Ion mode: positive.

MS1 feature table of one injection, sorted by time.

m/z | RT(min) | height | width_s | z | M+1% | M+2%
141.962 | 7.37 | 3.8e1 | 14 | - | - | -
128.954 | 7.40 | 5.0e1 | 14 | - | - | -
100.514 | 7.40 | 1.7e1 | 5 | - | - | -
127.040 | 7.40 | 1.2e1 | 3 | - | - | -
110.019 | 7.42 | 2.0e1 | 5 | - | - | -
145.939 | 7.43 | 1.3e1 | 6 | - | - | -
186.955 | 7.47 | 4.0e1 | 8 | - | - | -
158.001 | 7.47 | 3.2e1 | 8 | - | - | -
110.024 | 7.49 | 1.8e1 | 3 | - | - | -
112.963 | 7.49 | 1.3e1 | 5 | - | - | -
112.018 | 7.50 | 3.3e1 | 18 | - | - | -
169.980 | 7.50 | 1.6e1 | 5 | - | - | -
184.985 | 7.51 | 1.1e1 | 4 | - | - | -
147.118 | 7.52 | 6.3e1 | 5 | - | - | -
323.067 | 7.52 | 5.8e1 | 4 | - | - | -
285.051 | 7.52 | 1.9e1 | 3 | - | - | -
123.121 | 7.52 | 1.4e1 | 6 | - | - | -
555.110 | 7.52 | 1.3e1 | 4 | - | - | -
100.514 | 7.53 | 1.7e1 | 4 | - | - | -
238.052 | 7.54 | 2.8e1 | 4 | - | - | -
110.021 | 7.54 | 1.9e1 | 3 | - | - | -
171.992 | 7.54 | 1.4e1 | 3 | - | - | -
525.111 | 7.55 | 2.3e1 | 5 | - | - | -
589.395 | 7.58 | 5.4e1 | 4 | 1 | 45 | -
1068.515 | 7.58 | 3.4e1 | 4 | - | - | -
107.091 | 7.58 | 2.4e1 | 7 | - | - | -
596.258 | 7.59 | 5.2e1 | 4 | 1 | 53 | -
259.200 | 7.59 | 4.8e1 | 3 | - | - | -
597.248 | 7.59 | 2.9e1 | 4 | - | - | -
779.251 | 7.59 | 2.3e1 | 5 | - | - | -
817.249 | 7.59 | 2.2e1 | 4 | - | - | -
737.325 | 7.59 | 1.8e1 | 4 | - | - | -
364.141 | 7.59 | 1.4e1 | 5 | - | - | -
167.143 | 7.59 | 6.7e1 | 3 | - | - | -
1044.540 | 7.59 | 6.1e1 | 3 | - | - | -
710.345 | 7.59 | 6.0e1 | 4 | - | - | -
1100.456 | 7.59 | 5.5e1 | 4 | 1 | 52 | 57
151.109 | 7.59 | 5.4e1 | 5 | - | - | -
362.271 | 7.59 | 5.2e1 | 5 | - | - | -
313.227 | 7.59 | 4.8e1 | 5 | - | - | -
661.437 | 7.59 | 4.7e1 | 4 | - | - | -
723.347 | 7.59 | 4.6e1 | 4 | - | - | -
696.339 | 7.59 | 4.1e1 | 5 | - | - | -
297.215 | 7.59 | 3.8e1 | 5 | - | - | -
725.341 | 7.59 | 2.5e1 | 4 | - | - | -
121.106 | 7.59 | 2.1e1 | 6 | - | - | -
163.109 | 7.59 | 1.9e1 | 4 | - | - | -
131.086 | 7.59 | 1.8e1 | 4 | - | - | -
260.198 | 7.59 | 1.3e1 | 3 | - | - | -
699.370 | 7.60 | 7.0e1 | 3 | - | - | -
171.102 | 7.60 | 5.7e1 | 3 | - | - | -
151.113 | 7.60 | 5.3e1 | 5 | - | - | -
389.137 | 7.60 | 4.6e1 | 4 | - | - | -
711.339 | 7.60 | 4.1e1 | 4 | - | - | -
1047.550 | 7.60 | 3.1e1 | 4 | - | - | -
178.128 | 7.60 | 2.0e1 | 4 | - | - | -
330.253 | 7.60 | 2.0e1 | 4 | - | - | -
125.096 | 7.60 | 2.0e1 | 5 | - | - | -
376.287 | 7.61 | 7.3e1 | 6 | - | - | -
426.143 | 7.61 | 4.7e1 | 4 | - | - | -
111.082 | 7.61 | 2.1e1 | 6 | - | - | -
186.950 | 7.64 | 2.8e1 | 4 | - | - | -
115.965 | 7.64 | 1.3e1 | 5 | - | - | -
158.003 | 7.65 | 2.7e1 | 6 | - | - | -
130.008 | 7.65 | 1.4e1 | 7 | - | - | -
598.272 | 7.66 | 6.7e1 | 4 | - | - | -
128.955 | 7.66 | 3.8e1 | 5 | - | - | -
141.960 | 7.66 | 3.4e1 | 4 | - | - | -
186.958 | 7.66 | 2.6e1 | 8 | - | - | -
137.096 | 7.67 | 1.1e1 | 5 | - | - | -
273.067 | 7.68 | 4.4e1 | 4 | - | - | -
749.244 | 7.68 | 3.5e1 | 4 | - | - | -
237.138 | 7.69 | 6.9e1 | 5 | - | - | -
137.131 | 7.69 | 5.6e1 | 5 | - | - | -
478.221 | 7.69 | 1.9e1 | 3 | - | - | -
109.106 | 7.69 | 1.2e1 | 4 | - | - | -
105.073 | 7.70 | 2.9e1 | 4 | - | - | -
310.077 | 7.70 | 2.6e1 | 5 | - | - | -
467.236 | 7.70 | 2.2e1 | 4 | - | - | -
720.300 | 7.70 | 1.3e1 | 3 | - | - | -
487.200 | 7.70 | 5.2e1 | 3 | - | - | -
121.100 | 7.70 | 2.5e1 | 4 | - | - | -
110.021 | 7.70 | 1.6e1 | 6 | - | - | -
308.124 | 7.70 | 1.2e1 | 4 | - | - | -
119.089 | 7.71 | 5.0e1 | 6 | - | - | -
141.964 | 7.74 | 3.5e1 | 6 | - | - | -
154.991 | 7.74 | 1.8e1 | 6 | - | - | -
112.021 | 7.75 | 2.7e1 | 6 | - | - | -
130.010 | 7.75 | 2.0e1 | 7 | - | - | -
186.955 | 7.76 | 3.3e1 | 7 | - | - | -
113.968 | 7.76 | 6.0e1 | 10 | - | - | -
141.959 | 7.76 | 4.1e1 | 6 | - | - | -
241.871 | 7.76 | 1.5e1 | 5 | - | - | -
110.023 | 7.79 | 2.4e1 | 6 | - | - | -
169.980 | 7.79 | 1.6e1 | 3 | - | - | -
258.879 | 7.79 | 1.4e1 | 4 | - | - | -
102.013 | 7.79 | 1.2e1 | 5 | - | - | -
111.522 | 7.80 | 1.4e1 | 6 | - | - | -
143.963 | 7.80 | 1.3e1 | 4 | - | - | -
112.962 | 7.81 | 1.7e1 | 12 | - | - | -
171.989 | 7.81 | 1.3e1 | 8 | - | - | -
141.963 | 7.84 | 4.3e1 | 15 | - | - | -
143.958 | 7.84 | 1.4e1 | 7 | - | - | -
159.962 | 7.86 | 1.2e1 | 3 | - | - | -
158.002 | 7.88 | 3.3e1 | 11 | - | - | -
679.207 | 7.90 | 2.8e1 | 3 | - | - | -
110.020 | 7.91 | 2.8e1 | 7 | - | - | -
102.021 | 7.91 | 1.7e1 | 6 | - | - | -
130.969 | 7.92 | 6.3e1 | 47 | - | - | -
602.308 | 7.92 | 4.6e1 | 4 | - | - | -
257.219 | 7.93 | 5.6e1 | 6 | - | - | -
639.186 | 7.93 | 5.1e1 | 4 | - | - | -
680.212 | 7.93 | 2.4e1 | 6 | - | - | -
607.268 | 7.94 | 6.5e1 | 4 | - | - | -
283.236 | 7.94 | 4.1e1 | 3 | - | - | -
513.254 | 7.94 | 2.2e1 | 4 | 1 | 45 | -
186.954 | 7.95 | 3.6e1 | 6 | - | - | -
641.192 | 7.95 | 1.6e1 | 5 | - | - | -
609.229 | 7.95 | 1.6e1 | 5 | - | - | -
638.187 | 7.96 | 7.6e1 | 5 | - | - | -
115.969 | 7.96 | 2.1e1 | 23 | - | - | -
531.256 | 7.97 | 5.3e1 | 6 | - | - | -
568.273 | 7.97 | 4.4e1 | 5 | - | - | -
547.244 | 7.98 | 2.3e1 | 4 | - | - | -
529.238 | 7.99 | 1.2e1 | 4 | - | - | -
186.957 | 8.00 | 4.1e1 | 31 | - | - | -
158.003 | 8.01 | 3.3e1 | 12 | - | - | -
100.513 | 8.03 | 2.2e1 | 23 | - | - | -
139.990 | 8.05 | 1.8e1 | 7 | - | - | -
102.019 | 8.06 | 1.8e1 | 4 | - | - | -
241.872 | 8.07 | 1.4e1 | 6 | - | - | -
130.012 | 8.08 | 2.2e1 | 23 | - | - | -
301.244 | 8.08 | 1.8e1 | 3 | - | - | -
169.974 | 8.10 | 1.9e1 | 3 | - | - | -
159.962 | 8.10 | 1.5e1 | 6 | - | - | -
113.967 | 8.13 | 6.7e1 | 18 | - | - | -
143.965 | 8.14 | 1.9e1 | 6 | - | - | -
143.044 | 8.14 | 1.2e1 | 5 | - | - | -
102.022 | 8.15 | 2.0e1 | 5 | - | - | -
139.987 | 8.17 | 1.8e1 | 5 | - | - | -
111.988 | 8.19 | 2.9e1 | 5 | - | - | -
114.976 | 8.19 | 1.3e1 | 3 | - | - | -
141.959 | 8.19 | 4.1e1 | 11 | - | - | -
171.987 | 8.19 | 1.5e1 | 3 | - | - | -
128.953 | 8.23 | 4.7e1 | 10 | - | - | -
110.022 | 8.26 | 3.4e1 | 28 | - | - | -
154.988 | 8.26 | 2.0e1 | 5 | - | - | -
139.989 | 8.27 | 1.8e1 | 3 | - | - | -
143.956 | 8.27 | 1.1e1 | 4 | - | - | -
111.523 | 8.28 | 1.5e1 | 7 | - | - | -
159.968 | 8.28 | 1.1e1 | 5 | - | - | -
115.968 | 8.29 | 1.9e1 | 10 | - | - | -
169.978 | 8.29 | 1.6e1 | 5 | - | - | -
193.152 | 8.30 | 1.5e1 | 7 | - | - | -
228.187 | 8.30 | 6.7e1 | 10 | - | - | -
141.964 | 8.31 | 4.8e1 | 19 | - | - | -
250.170 | 8.31 | 1.9e1 | 5 | - | - | -
102.019 | 8.31 | 1.8e1 | 6 | - | - | -
184.979 | 8.32 | 1.4e1 | 4 | - | - | -
158.005 | 8.36 | 3.3e1 | 7 | - | - | -
112.963 | 8.36 | 1.3e1 | 4 | - | - | -
113.968 | 8.37 | 7.0e1 | 102 | - | - | -
111.983 | 8.37 | 2.3e1 | 4 | - | - | -
182.978 | 8.38 | 1.7e1 | 4 | - | - | -
100.512 | 8.41 | 1.7e1 | 8 | - | - | -
145.935 | 8.44 | 1.8e1 | 7 | - | - | -
111.522 | 8.46 | 1.2e1 | 7 | - | - | -
111.985 | 8.47 | 2.3e1 | 18 | - | - | -
169.976 | 8.48 | 1.7e1 | 4 | - | - | -
265.095 | 8.52 | 5.1e1 | 7 | - | - | -
113.067 | 8.52 | 1.2e1 | 4 | - | - | -
102.018 | 8.55 | 2.0e1 | 13 | - | - | -
117.966 | 8.56 | 1.3e1 | 3 | - | - | -
158.002 | 8.57 | 3.5e1 | 10 | - | - | -
258.881 | 8.58 | 1.2e1 | 6 | - | - | -
139.987 | 8.58 | 2.1e1 | 9 | - | - | -
169.973 | 8.58 | 1.3e1 | 5 | - | - | -
111.523 | 8.59 | 2.0e1 | 6 | - | - | -
186.954 | 8.61 | 4.2e1 | 11 | - | - | -
141.961 | 8.62 | 4.3e1 | 16 | - | - | -
387.164 | 8.62 | 1.9e1 | 4 | - | - | -
130.010 | 8.63 | 2.3e1 | 8 | - | - | -
100.511 | 8.65 | 1.7e1 | 7 | - | - | -
102.012 | 8.67 | 1.2e1 | 4 | - | - | -
265.093 | 8.68 | 5.3e1 | 4 | - | - | -
111.988 | 8.68 | 2.2e1 | 9 | - | - | -
113.067 | 8.68 | 1.2e1 | 4 | - | - | -
115.970 | 8.69 | 2.5e1 | 12 | - | - | -
100.515 | 8.69 | 1.5e1 | 3 | - | - | -
130.013 | 8.70 | 1.7e1 | 4 | - | - | -
130.969 | 8.71 | 6.3e1 | 46 | - | - | -
141.966 | 8.72 | 4.1e1 | 5 | - | - | -
171.994 | 8.72 | 1.2e1 | 5 | - | - | -
114.979 | 8.74 | 1.2e1 | 8 | - | - | -
157.999 | 8.74 | 3.6e1 | 5 | - | - | -
154.991 | 8.77 | 2.3e1 | 9 | - | - | -
100.515 | 8.79 | 1.6e1 | 5 | - | - | -
111.526 | 8.80 | 1.8e1 | 6 | - | - | -
128.954 | 8.81 | 5.2e1 | 36 | - | - | -
145.932 | 8.81 | 1.4e1 | 6 | - | - | -
